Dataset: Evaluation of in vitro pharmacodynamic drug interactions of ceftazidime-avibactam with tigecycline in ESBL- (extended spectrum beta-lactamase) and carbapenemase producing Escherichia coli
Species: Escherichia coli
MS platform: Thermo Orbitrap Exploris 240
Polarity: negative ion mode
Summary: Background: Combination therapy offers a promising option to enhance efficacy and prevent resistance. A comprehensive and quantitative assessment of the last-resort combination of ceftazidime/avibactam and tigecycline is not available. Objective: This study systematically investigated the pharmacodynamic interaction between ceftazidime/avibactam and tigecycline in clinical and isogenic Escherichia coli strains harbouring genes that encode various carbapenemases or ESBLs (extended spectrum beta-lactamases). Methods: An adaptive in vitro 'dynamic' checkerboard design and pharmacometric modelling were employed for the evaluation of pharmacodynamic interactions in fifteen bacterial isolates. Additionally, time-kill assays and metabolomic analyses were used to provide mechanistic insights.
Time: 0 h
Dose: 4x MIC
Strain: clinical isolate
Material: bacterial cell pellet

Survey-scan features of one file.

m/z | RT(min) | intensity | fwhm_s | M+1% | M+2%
173.958 | 17.77 | 1.1e5 | 126 | - | -
61.018 | 17.78 | 1.8e6 | 3 | - | -
83.025 | 17.79 | 6.0e5 | 11 | - | -
106.041 | 17.79 | 3.5e5 | 6 | - | -
65.015 | 17.79 | 3.5e5 | 18 | - | -
89.024 | 17.83 | 3.9e5 | 34 | - | -
61.018 | 17.86 | 1.9e6 | 6 | - | -
83.025 | 17.88 | 6.8e5 | 4 | - | -
194.906 | 17.91 | 1.5e6 | 4 | - | -
61.018 | 17.92 | 1.8e6 | 3 | - | -
73.030 | 17.92 | 4.8e5 | 9 | - | -
61.018 | 17.95 | 1.9e6 | 4 | - | -
73.030 | 17.96 | 4.9e5 | 4 | - | -
106.041 | 18.00 | 9.3e5 | 4 | - | -
83.025 | 18.00 | 8.6e5 | 7 | - | -
65.015 | 18.00 | 5.2e5 | 5 | - | -
68.014 | 18.01 | 2.0e5 | 31 | - | -
91.030 | 18.01 | 1.9e5 | 17 | - | -
145.052 | 18.01 | 9.2e4 | 7 | - | -
61.018 | 18.02 | 1.9e6 | 3 | - | -
194.906 | 18.02 | 1.4e6 | 6 | - | -
83.025 | 18.06 | 7.9e5 | 9 | - | -
65.015 | 18.06 | 4.7e5 | 4 | - | -
61.018 | 18.09 | 1.9e6 | 7 | - | -
106.041 | 18.14 | 8.3e5 | 5 | - | -
65.015 | 18.14 | 5.3e5 | 9 | - | -
194.906 | 18.15 | 1.5e6 | 7 | - | -
172.958 | 18.15 | 5.7e5 | 3 | - | -
61.018 | 18.17 | 2.0e6 | 6 | - | -
106.041 | 18.17 | 6.0e5 | 4 | - | -
172.958 | 18.20 | 5.4e5 | 11 | - | -
61.018 | 18.23 | 1.9e6 | 2 | - | -
92.025 | 18.23 | 1.3e5 | 27 | - | -
132.057 | 18.23 | 1.0e5 | 8 | - | -
131.036 | 18.23 | 8.5e4 | 2 | - | -
130.041 | 18.23 | 8.0e4 | 7 | - | -
61.018 | 18.24 | 2.0e6 | 2 | - | -
73.030 | 18.26 | 5.4e5 | 2 | - | -
107.036 | 18.28 | 1.5e5 | 7 | - | -
145.052 | 18.28 | 1.4e5 | 4 | - | -
122.036 | 18.28 | 9.7e4 | 3 | - | -
136.052 | 18.28 | 8.8e4 | 4 | - | -
163.063 | 18.28 | 8.5e4 | 4 | - | -
83.025 | 18.30 | 1.0e6 | 9 | - | -
61.018 | 18.31 | 2.0e6 | 9 | - | -
171.832 | 18.31 | 8.5e4 | 9 | - | -
73.030 | 18.32 | 5.4e5 | 6 | - | -
172.958 | 18.33 | 5.3e5 | 6 | - | -
106.041 | 18.37 | 1.3e6 | 3 | - | -
65.015 | 18.37 | 5.2e5 | 4 | - | -
61.018 | 18.39 | 2.0e6 | 3 | - | -
83.025 | 18.41 | 6.7e5 | 5 | - | -
61.018 | 18.42 | 1.9e6 | 3 | - | -
119.947 | 18.42 | 8.0e4 | 14 | - | -
65.015 | 18.44 | 5.8e5 | 7 | - | -
61.018 | 18.45 | 2.0e6 | 3 | - | -
167.837 | 18.45 | 3.4e5 | 15 | - | -
116.929 | 18.46 | 6.6e5 | 20 | - | -
73.030 | 18.46 | 5.9e5 | 6 | - | -
179.038 | 18.46 | 2.0e5 | 43 | - | -
61.018 | 18.48 | 2.0e6 | 3 | - | -
171.832 | 18.48 | 1.3e5 | 16 | - | -
116.929 | 18.49 | 6.5e5 | 3 | - | -
167.837 | 18.50 | 3.6e5 | 7 | - | -
106.041 | 18.51 | 1.1e6 | 2 | - | -
83.025 | 18.52 | 1.1e6 | 3 | - | -
68.014 | 18.52 | 3.3e5 | 3 | - | -
134.895 | 18.52 | 2.7e5 | 6 | - | -
131.036 | 18.53 | 8.1e4 | 4 | - | -
65.015 | 18.54 | 8.9e5 | 11 | - | -
107.036 | 18.54 | 2.7e5 | 7 | - | -
145.052 | 18.54 | 2.0e5 | 4 | 8 | -
124.052 | 18.54 | 2.0e5 | 7 | - | -
130.041 | 18.54 | 1.3e5 | 7 | - | -
110.036 | 18.54 | 1.0e5 | 7 | - | -
150.067 | 18.54 | 8.2e4 | 7 | - | -
83.025 | 18.55 | 1.2e6 | 7 | - | -
116.929 | 18.55 | 6.9e5 | 7 | - | -
73.030 | 18.59 | 6.0e5 | 6 | - | -
61.988 | 18.59 | 9.3e4 | 12 | - | -
196.903 | 18.59 | 8.2e4 | 51 | - | -
134.895 | 18.60 | 2.9e5 | 4 | - | -
172.958 | 18.61 | 4.3e5 | 19 | - | -
167.837 | 18.61 | 3.6e5 | 5 | - | -
61.018 | 18.62 | 2.1e6 | 13 | - | -
134.895 | 18.64 | 2.7e5 | 4 | - | -
171.068 | 18.66 | 3.0e5 | 4 | - | -
124.052 | 18.66 | 2.2e5 | 5 | - | -
73.030 | 18.67 | 6.4e5 | 6 | - | -
163.063 | 18.69 | 2.0e5 | 4 | - | -
159.068 | 18.69 | 1.5e5 | 4 | - | -
145.052 | 18.69 | 1.3e5 | 3 | - | -
107.045 | 18.69 | 1.2e5 | 13 | - | -
133.052 | 18.69 | 9.7e4 | 4 | - | -
167.837 | 18.71 | 3.5e5 | 7 | - | -
61.018 | 18.72 | 2.0e6 | 3 | - | -
61.018 | 18.74 | 2.1e6 | 7 | - | -
65.015 | 18.76 | 1.4e6 | 2 | - | -
107.036 | 18.76 | 5.4e5 | 2 | - | -
124.052 | 18.76 | 3.2e5 | 3 | - | -
107.044 | 18.76 | 2.5e5 | 2 | - | -
186.079 | 18.76 | 2.0e5 | 2 | - | -
133.052 | 18.76 | 1.5e5 | 3 | - | -
86.000 | 18.76 | 1.3e5 | 75 | - | -
172.063 | 18.76 | 1.1e5 | 4 | - | -
109.041 | 18.77 | 8.1e5 | 2 | - | -
73.030 | 18.77 | 6.4e5 | 9 | - | -
68.014 | 18.77 | 5.5e5 | 2 | - | -
145.052 | 18.77 | 4.2e5 | 2 | - | -
132.057 | 18.77 | 3.8e5 | 2 | - | -
92.025 | 18.77 | 3.2e5 | 2 | - | -
130.041 | 18.77 | 2.5e5 | 2 | - | -
136.052 | 18.77 | 2.1e5 | 2 | - | -
66.010 | 18.77 | 1.8e5 | 2 | - | -
131.036 | 18.77 | 1.7e5 | 2 | - | -
105.046 | 18.77 | 1.6e5 | 2 | - | -
147.068 | 18.77 | 1.2e5 | 3 | - | -
90.010 | 18.77 | 1.1e5 | 2 | - | -
144.057 | 18.77 | 1.0e5 | 6 | - | -
116.026 | 18.77 | 9.2e4 | 2 | - | -
171.832 | 18.79 | 1.4e5 | 16 | - | -
116.929 | 18.85 | 7.1e5 | 37 | - | -
83.025 | 18.88 | 1.2e6 | 9 | - | -
65.015 | 18.88 | 1.2e6 | 8 | - | -
66.010 | 18.88 | 1.7e5 | 3 | - | -
90.010 | 18.88 | 1.1e5 | 3 | - | -
98.025 | 18.88 | 8.5e4 | 33 | - | -
61.018 | 18.92 | 2.0e6 | 6 | - | -
73.030 | 18.93 | 7.1e5 | 7 | - | -
131.036 | 18.93 | 1.5e5 | 5 | - | -
167.837 | 18.94 | 3.7e5 | 4 | - | -
171.832 | 18.95 | 1.2e5 | 23 | - | -
66.010 | 18.96 | 2.3e5 | 3 | - | -
90.010 | 18.96 | 1.3e5 | 3 | - | -
65.015 | 18.97 | 1.5e6 | 6 | - | -
83.025 | 19.00 | 1.2e6 | 5 | - | -
210.079 | 19.00 | 1.5e5 | 3 | - | -
183.068 | 19.00 | 1.5e5 | 3 | - | -
225.090 | 19.00 | 1.5e5 | 3 | - | -
184.063 | 19.00 | 1.2e5 | 3 | - | -
196.063 | 19.00 | 9.5e4 | 3 | - | -
156.057 | 19.00 | 8.4e4 | 3 | - | -
65.015 | 19.07 | 1.3e6 | 2 | - | -
90.010 | 19.09 | 1.1e5 | 4 | - | -
106.040 | 19.12 | 9.4e4 | 6 | - | -
61.018 | 19.14 | 2.0e6 | 3 | - | -
83.025 | 19.15 | 1.4e6 | 3 | - | -
145.052 | 19.18 | 4.0e5 | 6 | - | -
131.036 | 19.18 | 2.1e5 | 12 | - | -
243.100 | 19.20 | 9.5e4 | 3 | - | -
252.100 | 19.20 | 9.4e4 | 3 | - | -
224.094 | 19.20 | 9.0e4 | 3 | - | -
73.030 | 19.21 | 7.6e5 | 25 | - | -
116.929 | 19.22 | 6.8e5 | 35 | - | -
68.014 | 19.22 | 4.3e5 | 3 | - | -
109.041 | 19.25 | 8.6e5 | 14 | - | -
107.036 | 19.25 | 5.9e5 | 10 | 5 | -
145.052 | 19.25 | 5.1e5 | 3 | - | -
132.057 | 19.25 | 5.0e5 | 10 | - | -
124.052 | 19.25 | 4.1e5 | 10 | - | -
130.041 | 19.25 | 3.3e5 | 8 | - | -
133.052 | 19.25 | 2.5e5 | 9 | - | -
118.041 | 19.25 | 2.4e5 | 8 | - | -
105.046 | 19.25 | 2.0e5 | 10 | - | -
147.068 | 19.25 | 1.7e5 | 11 | - | -
138.067 | 19.25 | 1.6e5 | 3 | - | -
110.036 | 19.25 | 1.6e5 | 10 | - | -
150.067 | 19.25 | 1.4e5 | 14 | - | -
96.057 | 19.25 | 1.1e5 | 10 | - | -
146.073 | 19.25 | 9.1e4 | 13 | - | -
61.018 | 19.26 | 1.9e6 | 2 | - | -
85.030 | 19.26 | 1.9e5 | 47 | - | -
210.079 | 19.26 | 1.6e5 | 2 | - | -
211.074 | 19.26 | 1.0e5 | 2 | - | -
196.063 | 19.26 | 1.0e5 | 2 | - | -
243.100 | 19.26 | 8.4e4 | 3 | - | -
200.058 | 19.26 | 8.0e4 | 4 | - | -
92.025 | 19.31 | 4.7e5 | 3 | - | -
66.010 | 19.31 | 4.2e5 | 3 | - | -
67.030 | 19.31 | 3.1e5 | 3 | - | -
90.010 | 19.31 | 2.9e5 | 3 | - | -
65.999 | 19.31 | 2.7e5 | 3 | - | -
134.036 | 19.31 | 2.2e5 | 17 | - | -
116.026 | 19.31 | 1.7e5 | 3 | - | -
107.025 | 19.31 | 1.5e5 | 3 | - | -
104.026 | 19.31 | 1.1e5 | 13 | - | -
93.010 | 19.31 | 9.4e4 | 3 | - | -
61.018 | 19.34 | 1.9e6 | 2 | - | -
73.030 | 19.37 | 7.7e5 | 8 | - | -
61.018 | 19.39 | 2.0e6 | 5 | - | -
156.057 | 19.39 | 1.4e5 | 5 | - | -
185.155 | 19.39 | 8.4e4 | 68 | - | -
83.025 | 19.40 | 2.1e6 | 3 | - | -
124.052 | 19.40 | 5.3e5 | 2 | - | -
155.036 | 19.40 | 8.9e4 | 6 | - | -
73.030 | 19.41 | 7.8e5 | 4 | - | -
91.030 | 19.42 | 1.3e6 | 4 | - | -
107.036 | 19.42 | 1.2e6 | 4 | - | -
145.052 | 19.42 | 9.6e5 | 4 | - | -
132.057 | 19.42 | 8.2e5 | 4 | 6 | 9
92.025 | 19.42 | 8.1e5 | 4 | - | -
130.041 | 19.42 | 7.0e5 | 4 | - | -
68.014 | 19.42 | 6.8e5 | 6 | - | -
131.036 | 19.42 | 6.4e5 | 4 | - | -
118.041 | 19.42 | 5.5e5 | 4 | - | -
120.057 | 19.42 | 5.2e5 | 4 | 6 | -
133.052 | 19.42 | 5.1e5 | 4 | - | -
66.010 | 19.42 | 4.6e5 | 2 | - | -
90.010 | 19.42 | 4.4e5 | 2 | - | -
65.999 | 19.42 | 4.3e5 | 4 | - | -
105.046 | 19.42 | 4.1e5 | 4 | - | -
148.052 | 19.42 | 3.6e5 | 4 | - | -
110.036 | 19.42 | 3.3e5 | 4 | - | -
122.036 | 19.42 | 3.2e5 | 4 | - | -
134.036 | 19.42 | 3.2e5 | 4 | - | -
147.068 | 19.42 | 3.0e5 | 4 | - | -
150.067 | 19.42 | 2.7e5 | 4 | - | -
116.026 | 19.42 | 2.5e5 | 4 | - | -
107.025 | 19.42 | 2.4e5 | 4 | - | -
138.067 | 19.42 | 2.3e5 | 4 | - | -
104.026 | 19.42 | 2.3e5 | 4 | - | -
144.057 | 19.42 | 2.2e5 | 4 | - | -
108.020 | 19.42 | 1.9e5 | 4 | - | -
96.057 | 19.42 | 1.9e5 | 4 | - | -
146.072 | 19.42 | 1.8e5 | 4 | - | -
79.030 | 19.42 | 1.6e5 | 4 | - | -
69.009 | 19.42 | 1.5e5 | 4 | - | -
93.010 | 19.42 | 1.5e5 | 4 | - | -
149.047 | 19.42 | 1.4e5 | 4 | - | -
117.021 | 19.42 | 1.3e5 | 3 | - | -
142.041 | 19.42 | 1.1e5 | 5 | - | -
106.039 | 19.42 | 1.0e5 | 6 | - | -
137.036 | 19.42 | 1.0e5 | 3 | - | -
120.020 | 19.42 | 8.5e4 | 4 | - | -
106.026 | 19.42 | 8.3e4 | 4 | - | -
125.036 | 19.42 | 8.2e4 | 6 | - | -
89.015 | 19.42 | 8.1e4 | 6 | - | -
73.030 | 19.45 | 7.8e5 | 4 | - | -
210.079 | 19.45 | 2.3e5 | 2 | - | -
237.090 | 19.45 | 1.7e5 | 2 | - | -
196.063 | 19.45 | 1.5e5 | 2 | - | -
224.094 | 19.45 | 1.0e5 | 2 | - | -
182.047 | 19.45 | 9.5e4 | 7 | - | -
223.074 | 19.45 | 9.4e4 | 2 | - | -
251.105 | 19.45 | 8.2e4 | 2 | - | -
83.025 | 19.51 | 2.1e6 | 2 | - | -
61.018 | 19.51 | 2.0e6 | 3 | - | -
145.052 | 19.51 | 7.5e5 | 2 | - | -
150.067 | 19.51 | 1.8e5 | 4 | - | -
146.073 | 19.51 | 1.1e5 | 4 | - | -
109.041 | 19.52 | 1.1e6 | 4 | 4 | -
91.030 | 19.52 | 1.1e6 | 3 | - | -
107.036 | 19.52 | 9.1e5 | 3 | 4 | -
132.057 | 19.52 | 6.4e5 | 4 | - | -
130.041 | 19.52 | 5.3e5 | 3 | 7 | -
92.025 | 19.52 | 4.9e5 | 3 | - | -
131.036 | 19.52 | 4.2e5 | 3 | - | -
118.041 | 19.52 | 4.2e5 | 3 | 5 | -
120.057 | 19.52 | 4.1e5 | 4 | - | -
133.052 | 19.52 | 3.7e5 | 3 | - | -
105.046 | 19.52 | 3.3e5 | 3 | - | -
82.030 | 19.52 | 3.3e5 | 4 | - | -
148.052 | 19.52 | 2.7e5 | 4 | - | -
123.057 | 19.52 | 2.5e5 | 4 | - | -
136.052 | 19.52 | 2.4e5 | 4 | - | -
66.010 | 19.52 | 2.2e5 | 2 | - | -
97.041 | 19.52 | 2.1e5 | 4 | - | -
90.010 | 19.52 | 2.1e5 | 2 | - | -
116.026 | 19.52 | 2.1e5 | 3 | - | -
122.036 | 19.52 | 2.0e5 | 4 | - | -
134.073 | 19.52 | 1.7e5 | 4 | - | -
104.026 | 19.52 | 1.6e5 | 3 | - | -
138.067 | 19.52 | 1.6e5 | 4 | - | -
107.025 | 19.52 | 1.6e5 | 4 | - | -
108.057 | 19.52 | 1.5e5 | 3 | - | -
96.057 | 19.52 | 1.3e5 | 3 | - | -
108.020 | 19.52 | 1.1e5 | 4 | - | -
161.047 | 19.52 | 9.4e4 | 3 | - | -
61.018 | 19.56 | 2.1e6 | 4 | - | -
171.832 | 19.57 | 1.5e5 | 26 | - | -
65.015 | 19.59 | 1.8e6 | 6 | - | -
83.025 | 19.59 | 1.7e6 | 6 | - | -
61.018 | 19.60 | 2.1e6 | 2 | - | -
213.090 | 19.62 | 2.2e5 | 5 | 12 | 16
225.090 | 19.62 | 2.1e5 | 6 | 14 | -
210.079 | 19.62 | 1.7e5 | 5 | 19 | -
183.068 | 19.62 | 1.6e5 | 5 | - | -
196.063 | 19.62 | 1.1e5 | 7 | - | -
169.052 | 19.62 | 9.4e4 | 9 | - | -
109.041 | 19.63 | 1.3e6 | 3 | - | -
92.025 | 19.63 | 7.2e5 | 3 | - | -
171.068 | 19.63 | 6.3e5 | 5 | 10 | -
157.052 | 19.63 | 5.9e5 | 8 | - | -
159.068 | 19.63 | 5.5e5 | 8 | - | -
131.036 | 19.63 | 5.2e5 | 3 | - | -
66.010 | 19.63 | 5.0e5 | 3 | - | -
163.063 | 19.63 | 5.0e5 | 12 | - | -
186.079 | 19.63 | 4.6e5 | 12 | - | -
90.010 | 19.63 | 4.3e5 | 3 | - | -
105.046 | 19.63 | 4.0e5 | 3 | - | -
67.030 | 19.63 | 4.0e5 | 3 | - | -
121.052 | 19.63 | 3.2e5 | 3 | - | -
122.036 | 19.63 | 2.8e5 | 3 | - | -
116.026 | 19.63 | 2.8e5 | 3 | - | -
198.079 | 19.63 | 2.7e5 | 8 | 15 | -
172.063 | 19.63 | 2.6e5 | 8 | - | -
173.083 | 19.63 | 2.4e5 | 8 | - | -
144.057 | 19.63 | 2.4e5 | 3 | - | -
175.063 | 19.63 | 2.2e5 | 12 | - | -
104.026 | 19.63 | 2.2e5 | 3 | - | -
79.030 | 19.63 | 1.9e5 | 3 | - | -
161.083 | 19.63 | 1.8e5 | 4 | - | -
189.078 | 19.63 | 1.8e5 | 13 | - | -
162.067 | 19.63 | 1.8e5 | 12 | - | -
184.063 | 19.63 | 1.7e5 | 8 | - | -
108.020 | 19.63 | 1.7e5 | 3 | - | -
200.094 | 19.63 | 1.6e5 | 7 | - | -
185.083 | 19.63 | 1.6e5 | 7 | - | -
81.046 | 19.63 | 1.4e5 | 3 | - | -
117.021 | 19.63 | 1.4e5 | 4 | - | -
212.094 | 19.63 | 1.3e5 | 5 | - | -
202.074 | 19.63 | 1.3e5 | 5 | - | -
161.047 | 19.63 | 1.2e5 | 7 | - | -
190.074 | 19.63 | 1.2e5 | 22 | - | -
93.010 | 19.63 | 1.2e5 | 3 | - | -
187.063 | 19.63 | 1.2e5 | 21 | - | -
237.090 | 19.63 | 1.2e5 | 6 | - | -
216.089 | 19.63 | 1.1e5 | 6 | - | -
174.079 | 19.63 | 1.1e5 | 4 | - | -
214.074 | 19.63 | 1.1e5 | 8 | - | -
156.057 | 19.63 | 1.0e5 | 7 | - | -
173.047 | 19.63 | 1.0e5 | 8 | - | -
158.047 | 19.63 | 9.9e4 | 3 | - | -
211.074 | 19.63 | 9.5e4 | 5 | - | -
160.052 | 19.63 | 9.4e4 | 8 | - | -
239.105 | 19.63 | 9.3e4 | 6 | - | -
137.036 | 19.63 | 9.1e4 | 3 | - | -
188.094 | 19.63 | 9.1e4 | 8 | - | -
228.089 | 19.63 | 9.0e4 | 5 | - | -
155.037 | 19.63 | 8.6e4 | 11 | - | -
252.101 | 19.63 | 8.3e4 | 5 | - | -
162.079 | 19.63 | 8.1e4 | 11 | - | -
158.073 | 19.63 | 8.1e4 | 7 | - | -
89.015 | 19.64 | 9.4e4 | 9 | - | -
61.018 | 19.67 | 2.0e6 | 9 | - | -
107.036 | 19.67 | 1.4e6 | 7 | 4 | -
145.052 | 19.67 | 1.2e6 | 3 | 8 | -
124.052 | 19.67 | 8.5e5 | 2 | 5 | -
130.041 | 19.67 | 7.9e5 | 3 | - | -
118.041 | 19.67 | 6.3e5 | 3 | - | -
133.052 | 19.67 | 5.8e5 | 3 | 5 | -
131.036 | 19.67 | 5.7e5 | 3 | - | -
123.057 | 19.67 | 4.0e5 | 7 | - | -
65.999 | 19.67 | 3.8e5 | 3 | - | -
134.036 | 19.67 | 3.3e5 | 6 | - | -
110.036 | 19.67 | 3.1e5 | 9 | - | -
150.067 | 19.67 | 3.0e5 | 7 | - | -
107.025 | 19.67 | 2.9e5 | 3 | - | -
138.067 | 19.67 | 2.6e5 | 7 | - | -
96.057 | 19.67 | 2.4e5 | 3 | - | -
146.073 | 19.67 | 2.0e5 | 3 | - | -
149.047 | 19.67 | 1.6e5 | 3 | - | -
160.063 | 19.67 | 1.0e5 | 16 | - | -
142.041 | 19.67 | 9.2e4 | 8 | - | -
133.041 | 19.67 | 9.1e4 | 3 | - | -
143.036 | 19.67 | 8.3e4 | 9 | - | -
172.958 | 19.68 | 4.1e5 | 17 | - | -
61.018 | 19.69 | 2.0e6 | 4 | - | -
85.030 | 19.69 | 2.3e5 | 26 | - | -
171.832 | 19.70 | 1.5e5 | 3 | - | -
91.030 | 19.72 | 1.5e6 | 7 | - | -
132.057 | 19.72 | 8.1e5 | 2 | - | -
68.014 | 19.72 | 6.9e5 | 10 | - | -
124.052 | 19.72 | 6.2e5 | 5 | - | -
120.057 | 19.72 | 5.0e5 | 4 | - | -
148.052 | 19.72 | 3.7e5 | 4 | - | -
131.036 | 19.72 | 3.5e5 | 2 | - | -
97.041 | 19.72 | 3.4e5 | 7 | - | -
147.068 | 19.72 | 3.4e5 | 7 | - | -
136.052 | 19.72 | 3.2e5 | 7 | - | -
134.072 | 19.72 | 2.4e5 | 7 | - | -
116.026 | 19.72 | 2.0e5 | 4 | - | -
104.026 | 19.72 | 1.9e5 | 2 | - | -
108.057 | 19.72 | 1.7e5 | 7 | - | -
108.020 | 19.72 | 1.5e5 | 7 | - | -
121.041 | 19.72 | 1.2e5 | 8 | - | -
99.020 | 19.72 | 8.8e4 | 14 | - | -
90.010 | 19.73 | 2.9e5 | 4 | - | -
120.020 | 19.73 | 8.8e4 | 4 | - | -
117.021 | 19.73 | 8.8e4 | 5 | - | -
66.010 | 19.77 | 4.3e5 | 4 | - | -
131.036 | 19.77 | 4.0e5 | 1 | - | -
178.062 | 19.77 | 9.5e4 | 12 | - | -
163.908 | 19.77 | 8.3e4 | 4 | - | -
61.018 | 19.79 | 2.0e6 | 5 | - | -
171.832 | 19.79 | 1.3e5 | 4 | - | -
73.030 | 19.82 | 9.1e5 | 14 | - | -
138.067 | 19.82 | 1.6e5 | 3 | - | -
66.010 | 19.84 | 2.8e5 | 4 | - | -
171.832 | 19.85 | 1.1e5 | 3 | - | -
